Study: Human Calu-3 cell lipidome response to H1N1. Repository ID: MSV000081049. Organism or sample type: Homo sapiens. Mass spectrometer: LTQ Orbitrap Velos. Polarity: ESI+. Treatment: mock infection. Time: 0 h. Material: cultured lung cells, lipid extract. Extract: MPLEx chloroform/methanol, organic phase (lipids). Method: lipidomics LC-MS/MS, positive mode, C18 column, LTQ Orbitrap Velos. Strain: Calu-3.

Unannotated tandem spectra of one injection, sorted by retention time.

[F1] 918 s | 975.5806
489.3090|51; 488.3044|100; 487.2895|64; 433.2474|19; 432.2373|44; 431.2219|36; 377.1184|21; 376.1586|46; 375.1259|42; 320.0707|7; 319.0845|10; 263.0590|5

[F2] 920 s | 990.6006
984.2032|40; 973.8855|25; 972.4121|80; 959.3502|55; 947.5929|100; 933.5469|30; 932.2522|41; 931.3506|45; 927.6041|28; 905.2390|80; 869.4917|23; 799.2322|24; 774.3389|25; 692.5262|56; 690.6183|35; 554.4031|26; 543.5417|25; 504.3287|35

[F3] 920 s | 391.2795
335.0397|13; 179.0441|9; 167.0317|4; 161.0339|28; 149.0212|100; 147.0184|5; 117.0083|7

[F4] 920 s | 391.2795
374.7845|8; 373.3289|18; 355.2604|9; 336.0986|18; 335.0503|42; 334.2142|6; 304.1898|10; 291.2865|7; 288.9664|16; 279.1502|84; 261.2406|44; 241.1078|11; 209.1747|7; 185.1292|13; 167.0643|34; 161.0453|12; 148.9594|100; 113.1013|31

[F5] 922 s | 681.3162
664.5082|12; 663.5816|13; 621.4092|6; 194.9648|100

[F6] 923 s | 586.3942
577.7192|6; 569.5088|100; 568.4679|24; 564.1891|7; 550.4544|4; 545.3489|20; 544.1978|4; 529.8511|5; 527.2021|12; 526.2891|30; 525.4041|22; 501.2738|4; 488.3778|4; 487.4004|43; 486.7108|4; 431.3528|8; 287.3562|4

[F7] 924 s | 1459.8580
1441.6199|100; 1440.5114|55; 1432.3962|49; 1429.2327|44; 1416.2678|38; 1413.2582|54; 1405.8903|42; 1403.9292|50; 1399.8075|42; 1398.4933|76; 1330.9572|46; 1318.7427|49; 1188.6282|43; 1040.0443|88; 1013.6140|44; 995.9055|96; 733.2662|33; 547.3857|70

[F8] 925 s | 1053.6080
1049.3115|25; 1038.8090|22; 1035.7791|100; 1028.8735|11; 1006.2896|9; 997.5223|67; 993.4589|37; 957.7755|18; 948.1642|14; 864.7227|11; 801.2467|7; 683.3601|23; 322.2117|16

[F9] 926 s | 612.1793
595.2269|100; 594.2549|61; 593.1354|20; 582.1836|14; 568.4127|31; 556.2669|29; 554.9918|46; 541.2809|18; 463.1605|11; 457.7772|16; 417.1681|7; 373.1755|10; 371.3509|18; 364.2681|9; 357.1197|45; 352.1776|25; 272.8353|11; 266.8648|10

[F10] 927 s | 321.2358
303.2375|22; 277.2372|8; 271.3179|5; 267.1512|5; 265.1461|100; 264.0005|62; 205.2469|4; 170.0365|5; 125.1265|7

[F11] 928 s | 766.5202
291.2275|67; 273.2171|7; 247.2020|54; 209.1139|6; 193.1194|4; 191.1036|5; 177.1095|21; 175.0937|6; 165.0885|16; 163.1095|4; 149.0939|9; 147.0783|14; 133.0841|100; 131.0684|9; 121.0631|18

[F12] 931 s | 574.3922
566.0826|26; 557.4064|28; 556.5468|61; 555.8333|21; 547.2333|16; 545.3600|9; 542.6273|10; 539.4628|17; 531.1312|9; 530.3660|21; 516.3775|23; 487.3655|100; 444.3374|8; 427.3816|24; 426.2484|9; 389.3639|34; 377.6627|9; 292.1952|7

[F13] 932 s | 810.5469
291.2274|51; 289.2507|5; 247.2019|100; 207.9954|25; 191.1030|6; 184.0715|6; 177.1248|5; 177.1099|9; 165.0883|16; 163.1094|8; 149.0934|18; 147.0781|29; 135.0782|10; 133.0840|94; 131.0681|7; 121.0630|43; 120.9643|13; 117.0898|5

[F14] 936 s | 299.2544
282.1396|8; 221.1202|29; 221.0927|7; 220.1163|24; 207.1047|37; 206.1013|35; 195.1049|24; 194.1016|36; 183.1051|9; 182.1018|13; 168.0871|8; 167.0833|10; 130.0717|12; 129.0683|10; 105.0321|19; 93.0597|13; 92.0564|89; 91.0530|100

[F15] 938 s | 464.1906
461.2733|9; 447.2911|97; 436.0116|7; 434.6708|6; 432.3435|7; 420.2946|14; 408.0953|100; 407.1631|48; 405.3550|27; 404.4377|8; 375.2079|6; 327.0863|7; 322.2689|5; 256.9979|38; 231.1338|6; 216.1566|5; 187.9052|5; 112.1028|9

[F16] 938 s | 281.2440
263.3227|100; 245.2412|8; 233.2492|11; 207.1635|20; 197.1544|23; 189.1788|8; 185.1505|6; 179.1663|19; 177.1115|5; 175.2223|5; 168.9992|8; 167.1197|4; 161.1090|7; 155.1965|14; 151.1782|7; 143.1445|5; 133.1597|6

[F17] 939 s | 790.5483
773.6274|21; 772.5786|5; 605.5653|100

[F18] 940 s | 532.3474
532.3458|6; 487.2894|32; 431.2279|84; 375.1664|100; 319.1039|4

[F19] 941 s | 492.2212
447.1630|98; 391.1019|100; 335.0398|21; 259.0096|4; 179.0443|4; 161.0339|13

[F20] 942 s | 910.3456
893.6351|61; 892.6642|100; 891.9692|40; 888.2527|62; 882.3542|39; 878.7776|41; 875.9484|38; 851.6853|36; 850.5571|51; 823.9291|45; 812.3245|85; 725.6833|93; 724.4305|34; 723.6826|39; 683.8427|47; 650.7773|36; 607.5041|45; 432.3423|56

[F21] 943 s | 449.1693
449.1688|100; 393.1075|31; 392.1059|6; 337.0448|26; 336.0432|14; 261.0139|51; 260.0125|34; 259.0094|40; 181.0488|6; 180.0480|7; 179.0442|16; 163.0383|19; 162.0374|25; 161.0339|53; 148.1181|7; 147.1149|14; 147.0185|5; 117.0086|7

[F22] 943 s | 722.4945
291.2278|70; 273.2169|7; 247.2021|55; 209.1141|6; 193.1191|4; 191.1039|5; 184.0706|6; 177.1096|19; 175.0942|5; 165.0885|17; 163.1093|5; 149.0940|8; 147.0784|15; 133.0841|100; 131.0685|8; 121.0631|17

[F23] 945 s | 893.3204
819.0322|4; 578.5459|5; 545.3271|9; 447.1629|71; 432.2125|5; 431.2231|5; 391.1016|100; 375.1612|7; 335.0403|47; 329.4059|4; 312.8142|4; 292.8125|5; 283.6943|4; 259.0071|16; 240.2713|4; 204.1860|6; 179.0447|15; 161.0339|53

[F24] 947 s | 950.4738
939.3252|18; 932.1195|100; 915.7679|30; 914.6185|22; 906.3331|33; 898.8790|20; 891.4674|23; 890.4027|56; 886.4521|34; 875.3717|20; 864.9923|16; 852.0791|24; 846.9717|16; 810.8101|22; 799.1654|22; 686.2357|23; 615.2991|20; 407.0394|17

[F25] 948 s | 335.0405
241.0194|14; 179.0320|8; 160.9893|100

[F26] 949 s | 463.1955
463.1955|82; 447.1572|5; 431.2182|6; 407.0961|26; 391.0901|6; 375.1520|11; 353.1832|12; 323.1721|6; 257.0300|100; 227.0198|6; 211.0697|7; 193.0591|15; 179.0445|5; 163.0490|11; 147.0186|13; 117.0086|6; 111.0192|25

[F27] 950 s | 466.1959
453.0750|8; 449.2934|100; 434.1903|38; 433.3589|11; 410.2059|15; 409.1628|27; 388.8814|6; 388.1850|70; 387.2645|4; 378.1412|5; 260.1340|16; 259.0591|15; 227.9186|5

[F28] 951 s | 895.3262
877.4446|7; 864.7871|8; 823.1785|4; 809.1338|6; 807.3210|6; 786.9653|4; 728.7375|4; 532.4636|4; 449.1843|72; 448.2251|100; 447.2278|84; 393.1093|11; 392.1357|18; 391.1934|33; 336.9717|4; 336.0104|6; 335.1807|9

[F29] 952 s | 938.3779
919.5481|98; 913.8247|59; 909.3721|84; 907.2075|34; 883.5864|100; 877.5713|35; 851.4563|52; 819.5754|31; 784.5021|19; 585.2195|25; 529.4932|11

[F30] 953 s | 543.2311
527.3322|100; 525.6400|87; 501.8914|5; 501.2707|8; 487.2751|91; 484.2473|14; 483.3946|28; 460.2964|4; 314.2312|5; 308.2803|16; 205.2288|10

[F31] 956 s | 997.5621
959.4928|15; 941.4839|8; 903.4310|9; 885.4144|6; 847.3624|5; 569.2184|46; 568.2236|5; 551.2087|100; 550.2136|13; 549.2108|8; 535.1791|15; 511.2776|10; 511.0806|16; 510.2734|22; 509.2721|13; 495.1474|5; 495.0517|9; 479.1136|6

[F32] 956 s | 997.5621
997.5674|31; 942.5457|23; 941.5411|93; 940.6292|100; 939.7216|4; 885.5596|6; 884.5450|8; 552.3181|10; 551.3132|74; 550.3330|10; 549.2686|6; 511.2838|19; 510.3733|36; 509.4386|22

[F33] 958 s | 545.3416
527.5634|43; 526.4003|22; 503.2811|12; 488.4538|5; 418.4417|4; 414.9018|5; 413.2307|10; 411.1454|11; 302.7091|6; 216.2525|5; 184.0971|100; 104.1051|7

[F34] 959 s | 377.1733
377.1729|8; 321.1104|49; 320.1077|14; 265.0484|100; 264.0462|77; 263.0427|17

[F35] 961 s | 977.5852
973.0270|6; 960.0449|5; 921.4239|9; 570.1508|6; 489.3002|7; 434.2365|23; 433.2346|43; 432.2299|41; 431.2259|13; 379.1790|11; 378.1750|46; 377.1718|100; 376.1699|88; 375.1649|63; 321.1112|9; 320.1070|12; 143.1746|6; 97.8594|5

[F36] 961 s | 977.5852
977.5732|7; 959.7281|8; 921.4535|20; 491.3591|27; 490.3306|79; 489.2667|100; 488.3073|71; 487.4657|39; 435.2843|12; 434.2129|27; 433.2951|28; 432.2396|40; 431.3519|22; 378.2133|33; 377.2033|58; 376.1619|61; 375.1899|26; 320.0640|15

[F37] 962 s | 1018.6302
591.2057|11; 590.2021|10; 589.2009|6; 573.1910|26; 572.1966|21; 571.1936|12; 532.2568|100; 531.2533|94; 436.8571|5; 431.2191|5

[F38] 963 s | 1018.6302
1002.1370|7; 991.8927|4; 985.4479|4; 905.5857|5; 573.2993|15; 572.2449|34; 571.1827|24; 533.3706|13; 532.3594|100; 531.3462|89

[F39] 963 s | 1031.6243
976.4265|45; 975.4297|100; 920.3680|13; 919.3702|43; 917.2911|7; 894.2635|8; 863.3087|13; 860.3876|7; 757.7300|7; 690.6588|7; 552.4769|6; 521.1542|7; 455.2006|7; 377.2631|7; 375.1492|11; 320.0936|7; 161.8832|7; 127.1214|8

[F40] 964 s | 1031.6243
976.5399|30; 975.5560|100; 974.5684|69; 973.5532|4; 920.5282|5; 919.4442|13; 528.2864|6

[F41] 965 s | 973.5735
487.2906|5; 431.2278|40; 375.1664|100; 319.1045|11

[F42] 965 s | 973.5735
487.2818|100; 431.2138|48; 375.1174|52; 319.1069|9; 262.9729|4

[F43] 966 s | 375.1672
375.1667|57; 319.1047|100; 263.0431|47

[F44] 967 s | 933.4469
487.2810|5; 447.1623|78; 433.2227|5; 431.2263|36; 391.1013|94; 376.1535|8; 375.1652|100; 335.0386|37; 319.1149|5; 319.0807|6; 263.0363|5; 259.0094|16; 179.0440|12; 161.0338|32

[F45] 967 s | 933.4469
487.2646|37; 447.1317|100; 431.2771|17; 391.0721|23; 375.1429|16; 335.0912|6

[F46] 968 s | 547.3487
439.7171|14; 412.4784|12; 375.1522|38; 304.0620|13; 296.1988|12; 263.0252|12; 255.2148|12; 234.9513|12; 191.0536|10; 184.0702|15; 173.1618|12; 121.0630|16; 101.1140|34; 100.1108|100

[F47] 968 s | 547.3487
531.1129|7; 530.3892|100; 529.3431|19; 488.2050|15; 487.3959|75; 460.1703|5; 442.1006|4; 405.3565|11; 207.9919|7

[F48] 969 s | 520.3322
506.1058|7; 502.3788|100; 497.4188|5; 488.3646|12; 478.5796|28; 464.2384|8; 433.3196|13; 432.2776|8; 298.0944|5; 269.1925|17; 184.0461|98

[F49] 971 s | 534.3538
534.3523|39; 489.2959|87; 488.2936|11; 433.2343|100; 432.2310|45; 431.2263|7; 377.1730|43; 376.1700|35; 375.1653|8

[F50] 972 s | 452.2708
435.4459|23; 434.3002|100; 416.2451|20; 397.2154|22; 396.2058|21; 393.3744|8; 365.1185|7; 314.0326|6; 311.2498|28; 240.7790|8; 239.0524|24

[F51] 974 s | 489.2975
489.2926|5; 433.2346|39; 432.2322|11; 377.1727|100; 376.1703|60; 375.1655|10; 321.1112|6; 320.1080|8

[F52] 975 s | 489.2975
433.2065|100; 432.1952|29; 377.1319|10; 376.1210|6

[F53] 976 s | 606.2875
588.4484|18; 574.3342|12; 549.5270|18; 547.3569|12; 532.3412|17; 531.3093|18; 423.3540|22; 388.2056|11; 346.4289|19; 321.7444|19; 267.3124|54; 265.3157|100; 248.0352|26; 247.2351|20; 195.2119|11; 193.1892|9; 160.1136|14; 137.1358|9

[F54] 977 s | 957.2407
529.0919|30; 511.0817|100; 510.0867|11; 509.0832|8; 495.0510|28; 455.0208|7

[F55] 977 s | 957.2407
689.1603|5; 511.1089|100; 510.1184|41; 509.1221|40; 495.0786|10; 494.1042|4; 493.0803|5

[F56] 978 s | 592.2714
575.4313|23; 574.3809|100; 146.0139|18; 128.0316|7

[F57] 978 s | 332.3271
332.3264|100; 212.2341|32; 119.0839|87

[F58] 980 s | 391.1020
391.1067|7; 335.0448|100; 313.1880|4; 279.2153|12; 160.9760|15; 148.9165|9

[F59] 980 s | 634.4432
335.2542|5; 291.2279|78; 273.2178|6; 247.2023|48; 209.1142|11; 191.1040|6; 177.1097|23; 165.0887|24; 163.1096|4; 149.0941|8; 147.0785|14; 133.0842|100; 131.0685|6; 121.0632|21

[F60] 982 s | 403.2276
386.0655|22; 385.4474|33; 361.1096|10; 329.3058|100; 310.3540|28; 305.2834|12; 283.2646|94; 249.1433|18; 207.1201|31; 174.2130|6

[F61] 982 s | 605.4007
605.3941|65; 588.3865|7; 587.3583|16; 549.4399|4; 547.4045|100; 546.3322|15; 545.1870|10; 544.3914|5; 509.2811|4; 267.2544|6; 265.2623|12

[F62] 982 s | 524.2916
481.2253|76; 463.2038|12; 383.2502|57; 361.2687|54; 352.2790|6; 339.2843|100; 265.2480|5; 203.1761|7; 194.9995|5; 164.0060|57; 155.0080|9; 145.9957|6; 121.0994|6; 120.9644|54; 106.0484|59; 95.0844|5

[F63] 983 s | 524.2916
506.2921|100; 481.2598|72; 463.2955|7; 419.2792|8; 339.2782|94

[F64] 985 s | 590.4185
531.2404|13; 447.2522|5; 335.2531|5; 291.2277|78; 273.2172|6; 247.2021|44; 209.1140|13; 191.1038|5; 177.1095|24; 165.0886|31; 149.0940|6; 147.0783|13; 133.0841|100; 131.0685|5; 121.0631|25; 104.1057|6

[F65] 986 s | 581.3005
525.1703|18; 505.3597|4; 496.2339|10; 339.2844|100; 326.2723|7; 322.8682|4; 317.0612|6; 306.1288|4; 265.2478|7; 243.0232|40; 225.0119|11; 184.0709|6; 155.0081|58; 135.1146|6; 131.0408|4; 109.0996|7; 98.9830|17; 95.0844|5

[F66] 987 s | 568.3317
568.3307|11; 550.3207|8; 481.2219|5; 184.0705|100; 104.1056|50

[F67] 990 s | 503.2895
486.4247|14; 485.2971|13; 362.2705|100; 361.2698|12

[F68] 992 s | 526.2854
385.2682|100; 354.2740|14; 173.1298|5; 171.1144|6; 159.1145|6; 147.1147|6; 145.0992|8; 133.0993|9; 131.0837|12; 121.0995|7; 119.0839|11; 117.0683|8; 107.0840|6; 105.0684|9; 98.9828|7; 95.0843|10; 93.0687|12; 91.0530|10

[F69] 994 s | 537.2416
528.5906|26; 520.1702|100; 519.5029|38; 507.4787|4; 505.3141|5; 504.2285|33; 503.4956|7; 479.1783|19; 477.2712|7; 455.5022|4; 282.0592|17; 280.9435|11

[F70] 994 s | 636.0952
619.3159|59; 618.4091|100; 617.6025|6; 601.1616|6; 592.3361|5

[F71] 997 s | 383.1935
374.4333|5; 365.2181|59; 351.2248|100; 341.1426|13; 323.2643|34; 309.1957|5; 263.2125|22; 251.1292|4; 249.1891|5; 239.1744|8; 181.1890|4

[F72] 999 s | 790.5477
773.6185|69; 754.3896|5; 731.6587|4; 730.3698|5; 692.8025|5; 605.5896|100

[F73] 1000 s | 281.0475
281.0472|100; 265.0159|2; 263.2331|4; 245.2230|3; 235.2387|3; 175.1454|1; 169.1564|1; 163.1457|1; 161.1303|1; 151.1459|1; 137.1306|1; 135.1149|1; 123.1152|3; 121.0996|1; 111.1157|1; 109.0998|4; 97.0999|2; 95.0843|5

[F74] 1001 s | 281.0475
263.2210|100; 245.2833|17; 169.2203|6
